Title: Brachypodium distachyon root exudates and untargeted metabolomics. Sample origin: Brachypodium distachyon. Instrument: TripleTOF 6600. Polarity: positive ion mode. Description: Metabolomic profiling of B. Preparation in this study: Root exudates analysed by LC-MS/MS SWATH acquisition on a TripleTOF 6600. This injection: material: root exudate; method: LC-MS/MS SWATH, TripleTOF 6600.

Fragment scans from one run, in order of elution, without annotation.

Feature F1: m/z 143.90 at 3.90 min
# large
56.049 / 58.988 / 62.991 / 82.065 / 84.044 / 119.913 / 124.038
# small
94.029 / 102.966 / 135.946

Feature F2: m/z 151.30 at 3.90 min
# large
110.033 / 135.029
# small
55.028 / 80.023 / 82.039 / 84.043 / 103.940 / 107.033 / 134.046 / 136.032

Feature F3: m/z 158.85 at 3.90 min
# large
56.049 / 63.997 / 70.065 / 79.021 / 100.075
# small
61.010 / 72.081 / 81.016 / 101.078 / 119.918

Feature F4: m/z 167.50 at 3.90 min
# large
56.049 / 70.065 / 84.960 / 90.003 / 96.044 / 100.075 / 119.036 / 148.957 / 149.038 / 153.890

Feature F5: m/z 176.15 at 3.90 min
# large
70.064 / 72.080 / 101.002 / 116.068
# small
55.053 / 98.989 / 101.950 / 102.000 / 114.091 / 130.082

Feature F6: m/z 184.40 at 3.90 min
# large
70.065 / 100.076 / 119.001 / 130.950 / 174.005
# small
79.021 / 102.968 / 108.028 / 175.007 / 179.002

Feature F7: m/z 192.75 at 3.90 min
# large
70.065 / 100.075 / 114.091 / 152.036
# small
56.050 / 57.057 / 72.080 / 86.060 / 87.067 / 108.010

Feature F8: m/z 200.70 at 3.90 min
# large
70.064 / 100.075 / 101.078 / 114.090 / 115.094 / 197.065 / 198.058
# small
56.049 / 71.069 / 153.040

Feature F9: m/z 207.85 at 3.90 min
# large
70.064 / 72.080 / 84.044 / 100.075 / 130.962 / 152.037 / 159.989 / 174.003 / 175.010 / 196.061

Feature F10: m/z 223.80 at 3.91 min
# large
70.065 / 79.018 / 84.043 / 112.048 / 114.090 / 116.070 / 174.003 / 218.027 / 219.043 / 220.038

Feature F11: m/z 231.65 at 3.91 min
# large
70.065 / 72.079 / 100.075 / 112.049 / 135.028 / 152.054
# small
95.023 / 114.091 / 152.943 / 196.058

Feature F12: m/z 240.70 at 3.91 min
# large
100.075 / 112.050 / 148.961 / 163.985 / 164.985 / 165.981 / 174.006 / 196.062 / 218.031
# small
150.960

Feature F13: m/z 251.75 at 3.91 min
# large
100.075 / 174.005 / 196.062 / 218.031 / 219.032 / 220.029 / 234.009
# small
114.089 / 152.036 / 197.066

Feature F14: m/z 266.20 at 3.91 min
# large
100.075 / 101.949 / 196.062
# small
70.064 / 114.090 / 117.020 / 152.035 / 179.959 / 180.981 / 197.066

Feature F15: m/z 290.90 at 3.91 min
# large
100.075 / 114.089 / 196.062 / 218.038 / 219.034 / 220.030
# small
174.004 / 197.064 / 198.058 / 234.008

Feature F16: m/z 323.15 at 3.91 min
# large
136.060 / 163.984 / 196.062 / 218.032 / 234.009
# small
98.983 / 100.075 / 137.063 / 179.962 / 197.065

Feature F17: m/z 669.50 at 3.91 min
# large
196.069 / 218.046 / 234.018 / 391.116 / 413.093 / 414.094 / 415.088 / 429.068 / 608.145 / 624.120

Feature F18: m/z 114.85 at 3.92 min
# large
55.054 / 56.049 / 57.058 / 58.065 / 62.989 / 70.064 / 72.081 / 81.991
# small
74.981 / 95.022

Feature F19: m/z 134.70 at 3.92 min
# large
58.988 / 62.989 / 65.013 / 92.023 / 119.034
# small
50.973 / 67.028 / 74.977 / 82.989 / 94.039

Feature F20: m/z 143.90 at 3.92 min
# large
56.048 / 62.989 / 84.044 / 94.028 / 102.969 / 135.951
# small
58.987 / 84.081 / 119.917 / 124.040

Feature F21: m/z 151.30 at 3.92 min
# large
110.034 / 135.029
# small
55.029 / 56.049 / 80.023 / 82.039 / 84.043 / 107.034 / 130.950 / 136.032

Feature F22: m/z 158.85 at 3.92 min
# large
56.050 / 61.010 / 63.997 / 70.064 / 79.021 / 100.075
# small
62.018 / 72.081 / 101.077 / 119.915

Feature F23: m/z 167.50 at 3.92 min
# large
56.050 / 59.929 / 70.064 / 90.005 / 100.074 / 119.916 / 120.924 / 123.087 / 124.047 / 150.047

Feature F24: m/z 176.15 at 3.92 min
# large
70.064 / 101.002 / 116.069
# small
55.054 / 72.079 / 84.079 / 100.077 / 101.951 / 102.001 / 114.090

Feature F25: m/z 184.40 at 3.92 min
# large
70.065 / 79.020 / 100.073 / 102.969 / 108.029 / 119.000 / 130.951 / 174.005 / 175.007
# small
84.958

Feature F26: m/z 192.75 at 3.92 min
# large
70.065 / 100.075 / 114.091 / 152.036
# small
56.050 / 57.057 / 72.080 / 86.060 / 87.067 / 108.010

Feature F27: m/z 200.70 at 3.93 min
# large
70.065 / 71.068 / 100.075 / 101.078 / 114.091 / 115.093 / 197.065 / 198.059
# small
56.049 / 153.039

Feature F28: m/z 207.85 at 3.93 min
# large
70.063 / 72.081 / 100.075 / 130.949 / 135.028 / 159.990 / 174.005 / 176.002 / 188.020 / 196.062

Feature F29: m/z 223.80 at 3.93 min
# large
70.064 / 72.080 / 84.043 / 100.074 / 112.049 / 114.090 / 174.006 / 196.063 / 219.040 / 220.039

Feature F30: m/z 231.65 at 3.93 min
# large
70.065 / 72.079 / 100.075 / 112.049 / 135.029 / 152.055 / 152.942
# small
74.931 / 116.070 / 196.056

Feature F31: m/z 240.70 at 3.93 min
# large
100.075 / 112.049 / 148.961 / 150.959 / 163.985 / 164.985 / 165.983 / 174.006 / 196.062 / 218.031

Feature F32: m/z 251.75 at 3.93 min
# large
100.075 / 174.005 / 196.062 / 218.031 / 219.032 / 220.028 / 234.008
# small
114.091 / 189.982 / 197.063

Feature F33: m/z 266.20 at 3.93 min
# large
100.075 / 101.949 / 196.062
# small
70.065 / 114.090 / 117.020 / 152.035 / 179.962 / 180.981 / 197.065

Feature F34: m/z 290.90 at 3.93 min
# large
100.074 / 114.090 / 196.063 / 218.037 / 219.034 / 220.030
# small
174.005 / 197.065 / 198.059 / 234.007

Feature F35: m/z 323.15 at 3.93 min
# large
136.061 / 163.985 / 196.063 / 218.032 / 234.008
# small
98.983 / 100.075 / 137.062 / 179.961 / 197.065

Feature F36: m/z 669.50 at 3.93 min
# large
196.068 / 218.046 / 234.019 / 391.116 / 413.093 / 414.095 / 415.089 / 429.068 / 608.146 / 624.122

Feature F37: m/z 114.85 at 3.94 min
# large
55.054 / 56.049 / 57.057 / 58.065 / 62.989 / 70.065 / 72.081 / 74.981 / 81.990
# small
73.974

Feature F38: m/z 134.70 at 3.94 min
# large
58.988 / 62.989 / 65.013 / 92.023 / 119.034
# small
67.029 / 74.976 / 82.992 / 94.039 / 120.037

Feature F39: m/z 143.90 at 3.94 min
# large
56.050 / 57.936 / 62.988 / 84.043 / 119.917 / 124.039
# small
58.988 / 70.068 / 86.060 / 134.915

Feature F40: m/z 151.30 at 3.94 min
# large
110.034 / 135.029
# small
53.014 / 55.029 / 56.051 / 80.023 / 82.039 / 84.043 / 107.034 / 136.031

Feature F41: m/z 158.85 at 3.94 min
# large
63.997 / 70.064 / 79.021 / 100.075
# small
56.049 / 61.010 / 72.081 / 81.016 / 101.078 / 119.917

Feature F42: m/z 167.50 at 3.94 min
# large
56.049 / 79.021 / 90.006 / 91.005 / 100.075 / 112.048 / 119.916 / 124.045 / 130.948 / 148.958

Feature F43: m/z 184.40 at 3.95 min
# large
70.064 / 79.019 / 102.968 / 108.028 / 119.000 / 130.952 / 174.005 / 175.009
# small
84.957 / 100.074

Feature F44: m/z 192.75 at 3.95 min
# large
70.065 / 100.075 / 114.091 / 152.036
# small
56.050 / 57.058 / 72.080 / 86.060 / 87.067 / 108.010

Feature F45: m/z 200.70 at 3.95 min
# large
70.066 / 100.075 / 101.078 / 114.090 / 115.094 / 197.065 / 198.059
# small
56.049 / 71.068 / 153.039

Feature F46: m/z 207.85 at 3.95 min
# large
70.064 / 72.080 / 100.074 / 108.026 / 130.954 / 152.038 / 159.987 / 174.005 / 176.002 / 196.062

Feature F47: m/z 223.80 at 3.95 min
# large
70.064 / 84.042 / 100.074 / 112.048 / 116.069 / 174.006 / 196.060 / 218.029 / 219.046 / 220.041

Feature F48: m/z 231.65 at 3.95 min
# large
55.053 / 70.065 / 72.082 / 74.932 / 100.074 / 112.050 / 135.027 / 152.055 / 152.945 / 196.056

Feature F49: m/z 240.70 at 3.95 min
# large
100.075 / 112.050 / 148.962 / 163.985 / 164.986 / 165.982 / 174.005 / 196.062 / 218.031
# small
150.958

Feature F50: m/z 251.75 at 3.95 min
# large
100.075 / 174.006 / 196.062 / 218.031 / 219.033 / 220.029 / 234.008
# small
114.090 / 152.036 / 197.066

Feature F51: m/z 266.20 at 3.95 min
# large
100.075 / 101.949 / 196.062
# small
70.065 / 114.089 / 117.022 / 152.035 / 179.962 / 180.983 / 197.064

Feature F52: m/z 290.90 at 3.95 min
# large
100.075 / 114.091 / 196.062 / 218.037 / 219.033 / 220.030
# small
174.005 / 197.064 / 198.060 / 234.007

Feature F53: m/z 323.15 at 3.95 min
# large
136.061 / 163.984 / 179.962 / 196.062 / 218.032 / 234.008
# small
100.075 / 114.089 / 137.061 / 197.065

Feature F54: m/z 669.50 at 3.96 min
# large
196.067 / 218.046 / 234.019 / 391.115 / 413.092 / 414.094 / 415.088 / 429.068 / 608.145 / 624.119

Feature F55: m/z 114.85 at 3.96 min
# large
55.055 / 56.050 / 57.057 / 58.064 / 62.990 / 70.065 / 72.081 / 81.990
# small
74.981 / 95.022

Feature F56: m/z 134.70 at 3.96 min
# large
58.988 / 62.990 / 92.024 / 119.035
# small
50.972 / 65.013 / 67.030 / 82.991 / 94.038 / 120.036

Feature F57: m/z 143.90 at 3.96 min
# large
56.050 / 62.989 / 84.044 / 94.027 / 108.027 / 119.915 / 120.921 / 134.919
# small
58.986 / 78.010

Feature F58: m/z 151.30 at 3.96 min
# large
110.034 / 135.029
# small
53.012 / 55.028 / 80.023 / 82.039 / 91.054 / 107.034 / 130.949 / 136.029

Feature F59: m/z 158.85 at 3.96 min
# large
63.997 / 70.065 / 79.021 / 100.075
# small
56.049 / 61.010 / 62.017 / 72.079 / 101.079 / 119.917

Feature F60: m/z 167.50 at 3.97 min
# large
56.049 / 70.064 / 82.993 / 85.971 / 86.971 / 90.004 / 100.076 / 124.049 / 135.025 / 148.961

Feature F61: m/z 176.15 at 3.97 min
# large
70.064 / 72.081 / 101.002
# small
55.053 / 100.072 / 101.947 / 101.997 / 114.090 / 116.069 / 144.965

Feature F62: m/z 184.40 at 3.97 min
# large
70.065 / 100.076 / 102.968 / 119.000 / 130.950 / 174.005 / 175.006
# small
79.020 / 84.958 / 108.028

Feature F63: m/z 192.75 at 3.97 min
# large
70.065 / 100.075 / 114.091 / 152.036
# small
56.050 / 57.057 / 72.080 / 86.060 / 87.067 / 108.010

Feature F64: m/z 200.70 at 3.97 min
# large
70.065 / 71.069 / 100.075 / 101.078 / 114.090 / 115.094 / 197.064 / 198.059
# small
56.049 / 57.055

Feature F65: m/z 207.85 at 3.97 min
# large
55.055 / 70.065 / 72.081 / 100.074 / 130.954 / 159.987 / 174.005 / 175.006 / 188.020 / 196.059

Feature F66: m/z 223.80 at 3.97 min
# large
70.065 / 84.045 / 86.094 / 100.073 / 112.048 / 114.089 / 116.069 / 218.031 / 219.045 / 220.040

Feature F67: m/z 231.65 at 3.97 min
# large
70.065 / 72.080 / 100.074 / 112.049 / 135.028 / 152.054 / 196.056
# small
55.055 / 74.930 / 152.942

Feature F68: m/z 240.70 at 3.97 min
# large
85.971 / 100.075 / 112.049 / 148.961 / 163.985 / 164.985 / 165.981 / 174.006 / 196.062 / 218.031

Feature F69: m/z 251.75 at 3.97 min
# large
100.075 / 174.005 / 196.061 / 218.031 / 219.033 / 220.029 / 234.008
# small
114.091 / 189.982 / 197.064

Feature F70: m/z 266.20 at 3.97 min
# large
100.075 / 101.949 / 196.062
# small
70.064 / 114.092 / 117.019 / 152.036 / 179.961 / 180.982 / 197.065

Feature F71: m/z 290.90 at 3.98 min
# large
100.074 / 114.090 / 196.062 / 218.037 / 219.035 / 220.030
# small
174.004 / 197.064 / 198.060 / 234.008

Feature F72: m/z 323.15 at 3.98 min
# large
136.061 / 163.984 / 179.962 / 196.062 / 234.008
# small
100.075 / 114.090 / 197.064 / 198.058 / 218.031

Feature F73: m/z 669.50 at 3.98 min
# large
196.067 / 218.045 / 234.019 / 391.115 / 413.092 / 414.093 / 415.087 / 429.068 / 608.145 / 624.119

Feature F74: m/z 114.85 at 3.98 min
# large
55.054 / 56.050 / 57.057 / 58.064 / 62.990 / 70.065 / 72.081 / 74.981 / 81.990
# small
102.970

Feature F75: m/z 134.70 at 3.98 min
# large
58.987 / 62.989 / 65.013 / 92.023 / 119.034
# small
67.027 / 81.989 / 82.990 / 94.038 / 120.039

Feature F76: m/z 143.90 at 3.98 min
# large
56.048 / 58.987 / 62.989 / 84.043 / 102.968 / 124.037 / 130.952 / 135.947
# small
70.064 / 103.942

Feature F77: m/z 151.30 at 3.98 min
# large
110.034 / 135.029
# small
55.028 / 80.023 / 84.044 / 91.052 / 107.034 / 130.949 / 134.043 / 136.031

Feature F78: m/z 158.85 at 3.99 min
# large
56.049 / 63.997 / 70.064 / 79.021 / 100.075
# small
61.011 / 72.080 / 81.017 / 101.078 / 119.917

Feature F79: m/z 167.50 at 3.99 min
# large
56.049 / 56.964 / 81.989 / 90.004 / 93.056 / 100.075 / 119.916 / 124.049 / 139.975 / 148.962

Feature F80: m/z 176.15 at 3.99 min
# large
70.064 / 72.081 / 101.001 / 116.070
# small
55.053 / 96.043 / 100.072 / 101.946 / 101.999 / 114.092

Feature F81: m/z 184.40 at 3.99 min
# large
70.064 / 79.020 / 100.074 / 102.969 / 119.000 / 130.950 / 174.004
# small
84.957 / 108.029 / 175.005

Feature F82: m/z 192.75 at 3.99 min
# large
70.065 / 100.075 / 114.090 / 152.036
# small
56.050 / 57.057 / 72.080 / 86.059 / 87.067 / 108.010

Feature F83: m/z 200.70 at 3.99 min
# large
70.065 / 100.074 / 101.078 / 114.089 / 115.093 / 197.065 / 198.058
# small
56.049 / 71.067 / 153.039

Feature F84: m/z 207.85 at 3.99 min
# large
56.048 / 72.080 / 100.076 / 124.020 / 130.951 / 159.989 / 174.003 / 175.006 / 176.000 / 196.060

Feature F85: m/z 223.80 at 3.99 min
# large
70.065 / 84.043 / 86.095 / 100.074 / 112.050 / 116.068 / 174.002 / 219.044 / 220.039 / 222.085

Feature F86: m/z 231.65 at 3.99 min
# large
55.054 / 70.065 / 72.080 / 100.075 / 112.049 / 135.029 / 152.056 / 196.058
# small
74.931 / 116.070

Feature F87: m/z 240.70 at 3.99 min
# large
100.074 / 112.049 / 148.961 / 150.957 / 163.984 / 164.985 / 165.981 / 174.006 / 196.062 / 218.031

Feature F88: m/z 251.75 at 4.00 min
# large
100.074 / 174.005 / 196.061 / 218.031 / 219.031 / 220.028 / 234.008
# small
114.089 / 189.983 / 197.063

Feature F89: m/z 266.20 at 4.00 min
# large
100.075 / 101.948 / 196.061
# small
70.065 / 114.089 / 117.020 / 152.035 / 179.961 / 180.981 / 197.063

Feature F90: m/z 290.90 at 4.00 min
# large
100.074 / 114.089 / 196.062 / 218.036 / 219.033 / 220.030
# small
174.005 / 197.064 / 198.058 / 234.008

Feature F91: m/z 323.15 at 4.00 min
# large
136.060 / 163.984 / 196.062 / 218.031 / 234.008
# small
98.983 / 100.074 / 114.089 / 179.961 / 197.064

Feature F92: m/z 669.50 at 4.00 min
# large
196.066 / 218.045 / 234.018 / 391.114 / 413.091 / 414.093 / 415.086 / 429.066 / 608.142 / 624.118

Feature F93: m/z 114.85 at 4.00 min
# large
55.054 / 56.049 / 57.057 / 58.064 / 62.990 / 70.064 / 72.081 / 74.980 / 81.990
# small
82.991

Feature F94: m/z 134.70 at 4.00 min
# large
58.987 / 62.989 / 65.013 / 92.024 / 119.034
# small
50.972 / 67.028 / 74.977 / 82.990 / 94.039

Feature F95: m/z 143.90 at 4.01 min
# large
56.049 / 57.936 / 58.988 / 62.018 / 62.988 / 84.043 / 84.079 / 122.026 / 124.036 / 135.947

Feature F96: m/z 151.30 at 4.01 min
# large
110.034 / 135.028
# small
55.029 / 56.049 / 80.024 / 91.052 / 102.969 / 107.033 / 130.949 / 136.031

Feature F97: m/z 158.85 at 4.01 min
# large
56.049 / 63.998 / 70.064 / 79.021 / 100.075
# small
61.010 / 72.081 / 81.017 / 101.077 / 119.917

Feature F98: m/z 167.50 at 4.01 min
# large
56.047 / 57.934 / 70.063 / 82.062 / 85.969 / 90.003 / 100.073 / 119.917 / 120.922 / 121.064

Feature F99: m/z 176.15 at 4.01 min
# large
70.065 / 72.081 / 101.002 / 116.069
# small
55.055 / 100.073 / 101.947 / 101.998 / 114.089 / 117.020

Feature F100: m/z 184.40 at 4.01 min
# large
70.065 / 79.020 / 102.968 / 108.028 / 119.002 / 130.951 / 174.005 / 175.004
# small
100.075 / 100.989
